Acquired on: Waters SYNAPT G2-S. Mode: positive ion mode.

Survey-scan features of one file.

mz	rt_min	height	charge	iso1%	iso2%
184.884	0.29	2.8e2	-	-	-
332.093	0.76	1.6e3	-	-	-
129.102	0.76	1.6e3	-	-	-
251.099	0.76	1.5e3	-	-	-
155.080	0.76	4.1e2	-	-	-
132.065	0.84	1.5e3	-	-	-
147.075	0.84	7.7e2	-	-	-
173.091	0.84	7.6e2	-	-	-
274.090	0.84	7.5e2	-	-	-
350.139	0.84	5.8e2	-	-	-
269.072	0.90	1.6e3	-	-	-
231.096	0.90	1.6e3	-	-	-
341.044	0.90	1.6e3	-	-	-
315.036	0.90	1.3e3	-	-	-
196.058	0.90	9.3e2	-	-	-
187.107	0.90	8.6e2	-	-	-
186.075	0.90	7.0e2	-	-	-
291.011	0.90	5.9e2	-	-	-
186.112	0.90	5.8e2	-	-	-
250.036	0.98	1.6e3	-	-	-
158.092	0.98	1.4e3	-	-	-
364.060	0.98	1.2e3	-	-	-
121.039	0.98	1.1e3	-	-	-
111.007	0.98	9.7e2	-	-	-
173.960	0.98	9.1e2	-	-	-
169.059	0.98	8.1e2	-	-	-
284.074	0.98	7.8e2	-	-	-
261.988	0.98	7.1e2	-	-	-
244.128	0.98	7.0e2	-	-	-
145.966	0.98	6.8e2	-	-	-
159.075	0.98	4.5e2	-	-	-
158.127	1.04	1.4e3	-	-	-
194.959	1.04	1.3e3	-	-	-
224.065	1.04	1.3e3	-	-	-
154.061	1.04	1.1e3	-	-	-
165.064	1.04	6.3e2	-	-	-
168.980	1.04	5.0e2	-	-	-
349.136	1.10	1.2e3	-	-	-
230.079	1.10	1.1e3	-	-	-
227.138	1.10	1.1e3	-	-	-
275.121	1.10	1.0e3	-	-	-
167.069	1.10	8.5e2	-	-	-
202.084	1.10	5.2e2	-	-	-
272.054	1.10	4.0e2	-	-	-
303.067	1.17	1.9e3	-	-	-
256.091	1.17	1.8e3	-	-	-
119.015	1.17	1.8e3	-	-	-
442.103	1.17	1.7e3	-	-	-
169.096	1.17	1.4e3	-	-	-
350.121	1.17	1.2e3	-	-	-
198.073	1.17	1.2e3	-	-	-
199.106	1.17	1.0e3	-	-	-
229.031	1.17	9.5e2	-	-	-
281.072	1.17	9.5e2	-	-	-
168.028	1.17	9.0e2	-	-	-
208.062	1.17	8.9e2	-	-	-
331.127	1.17	8.5e2	-	-	-
122.026	1.17	8.3e2	-	-	-
230.045	1.17	7.4e2	-	-	-
332.110	1.17	6.6e2	-	-	-
156.064	1.17	5.2e2	-	-	-
144.079	1.17	5.1e2	-	-	-
233.087	1.17	4.8e2	-	-	-
325.051	1.23	1.8e3	-	-	-
353.081	1.23	1.7e3	-	-	-
180.086	1.23	1.1e3	-	-	-
230.137	1.23	1.0e3	-	-	-
159.148	1.23	1.0e3	-	-	-
272.110	1.23	6.8e2	-	-	-
389.043	1.31	6.9e2	-	-	-
169.047	1.31	5.6e2	-	-	-
261.095	1.37	1.6e3	-	-	-
185.092	1.37	1.4e3	-	-	-
267.076	1.37	1.3e3	-	-	-
195.075	1.37	9.8e2	-	-	-
243.159	1.37	7.6e2	-	-	-
143.001	1.37	7.2e2	-	-	-
413.264	1.37	6.8e2	-	-	-
210.073	1.37	6.5e2	-	-	-
170.996	1.37	4.3e2	-	-	-
177.957	1.37	3.1e2	-	-	-
140.081	1.45	1.7e3	-	-	-
469.086	1.45	1.4e3	-	-	-
199.057	1.45	9.4e2	-	-	-
137.987	1.45	8.2e2	-	-	-
311.122	1.45	4.8e2	-	-	-
232.062	1.50	1.8e3	-	-	-
112.075	1.50	1.7e3	-	-	-
359.034	1.50	1.3e3	-	-	-
217.117	1.50	1.0e3	-	-	-
157.097	1.50	1.0e3	-	-	-
195.911	1.50	9.3e2	-	-	-
186.055	1.50	8.8e2	-	-	-
144.991	1.50	5.5e2	-	-	-
182.995	1.50	5.2e2	-	-	-
222.077	1.56	1.6e3	-	-	-
212.102	1.56	1.5e3	-	-	-
341.046	1.56	1.5e3	-	-	-
143.033	1.56	1.4e3	-	-	-
165.015	1.56	3.6e2	-	-	-
388.037	1.64	1.4e3	-	-	-
217.154	1.64	6.2e2	-	-	-
187.107	1.70	1.8e3	-	-	-
190.017	1.70	1.6e3	-	-	-
165.065	1.70	1.2e3	-	-	-
220.061	1.78	9.0e2	-	-	-
158.081	1.84	1.2e3	-	-	-
156.076	1.92	1.6e3	-	-	-
186.019	1.92	1.3e3	-	-	-
299.110	1.92	1.0e3	-	-	-
199.093	1.98	1.3e3	-	-	-
122.059	2.04	1.8e3	-	-	-
304.119	2.04	1.8e3	-	-	-
236.091	2.04	1.7e3	-	-	-
167.070	2.04	1.7e3	-	-	-
178.086	2.04	1.2e3	-	-	-
301.084	2.12	1.7e3	-	-	-
441.168	2.12	1.6e3	-	-	-
194.079	2.12	1.6e3	-	-	-
189.089	2.18	1.7e3	-	-	-
467.184	2.18	1.6e3	-	-	-
469.199	2.18	1.4e3	-	-	-
313.123	2.18	1.3e3	-	-	-
211.094	2.18	1.1e3	-	-	-
128.061	2.18	8.4e2	-	-	-
143.085	2.18	7.4e2	-	-	-
131.085	2.26	1.3e3	-	-	-
164.070	2.26	1.3e3	-	-	-
151.111	2.26	1.0e3	-	-	-
193.084	2.26	9.0e2	-	-	-
308.148	2.26	6.6e2	-	-	-
341.119	2.31	1.6e3	-	-	-
215.140	2.31	6.4e2	-	-	-
153.090	2.40	1.8e3	-	-	-
297.124	2.40	1.5e3	-	-	-
215.124	2.40	1.5e3	-	-	-
263.088	2.40	1.5e3	-	-	-
159.078	2.40	1.1e3	-	-	-
161.132	2.40	9.7e2	-	-	-
313.160	2.40	7.7e2	-	-	-
209.153	2.45	1.8e3	-	-	-
249.145	2.45	1.5e3	-	-	-
309.129	2.45	1.4e3	-	-	-
441.139	2.45	1.3e3	-	-	-
195.099	2.45	1.3e3	-	-	-
245.079	2.45	9.6e2	-	-	-
221.114	2.45	5.6e2	-	-	-
297.143	2.51	1.7e3	-	-	-
210.110	2.51	1.5e3	-	-	-
194.116	2.51	1.4e3	-	-	-
417.171	2.51	1.3e3	-	-	-
291.118	2.51	1.2e3	-	-	-
245.115	2.51	1.1e3	-	-	-
283.150	2.51	1.1e3	-	-	-
263.125	2.51	1.1e3	-	-	-
277.107	2.51	1.0e3	-	-	-
453.169	2.51	7.6e2	-	-	-
218.996	2.51	7.5e2	-	-	-
180.101	2.59	1.6e3	-	-	-
215.104	2.59	1.0e3	-	-	-
305.098	2.59	1.0e3	-	-	-
355.171	2.65	1.6e3	-	-	-
399.162	2.65	1.5e3	-	-	-
193.121	2.65	1.4e3	-	-	-
231.100	2.65	1.4e3	-	-	-
445.163	2.65	1.3e3	-	-	-
267.156	2.65	7.8e2	-	-	-
207.110	2.65	7.8e2	-	-	-
323.144	2.65	6.9e2	-	-	-
137.095	2.73	1.7e3	-	-	-
343.135	2.73	1.3e3	-	-	-
163.111	2.73	1.3e3	-	-	-
175.111	2.73	1.1e3	-	-	-
199.147	2.73	5.5e2	-	-	-
139.111	2.73	4.3e2	-	-	-
266.108	2.73	3.7e2	-	-	-
157.100	2.79	9.9e2	-	-	-
201.955	2.79	6.9e2	-	-	-
483.179	2.79	4.1e2	-	-	-
307.113	2.87	1.9e3	-	-	-
191.069	2.87	1.7e3	-	-	-
293.145	2.87	1.6e3	-	-	-
285.127	2.87	1.1e3	-	-	-
414.266	2.87	6.9e2	-	-	-
281.137	2.93	1.5e3	-	-	-
183.101	2.99	1.7e3	-	-	-
187.124	2.99	8.9e2	-	-	-
235.131	3.06	1.4e3	-	-	-
219.173	3.06	7.2e2	-	-	-
122.027	3.12	9.4e2	-	-	-
411.160	3.12	8.2e2	-	-	-
253.140	3.12	7.2e2	-	-	-
171.079	3.12	6.6e2	-	-	-
195.086	3.12	3.3e2	-	-	-
337.160	3.20	9.3e2	-	-	-
229.079	3.20	3.4e2	-	-	-
101.940	3.20	2.6e2	-	-	-
187.111	3.26	1.8e3	-	-	-
253.103	3.26	1.5e3	-	-	-
221.117	3.26	6.1e2	-	-	-
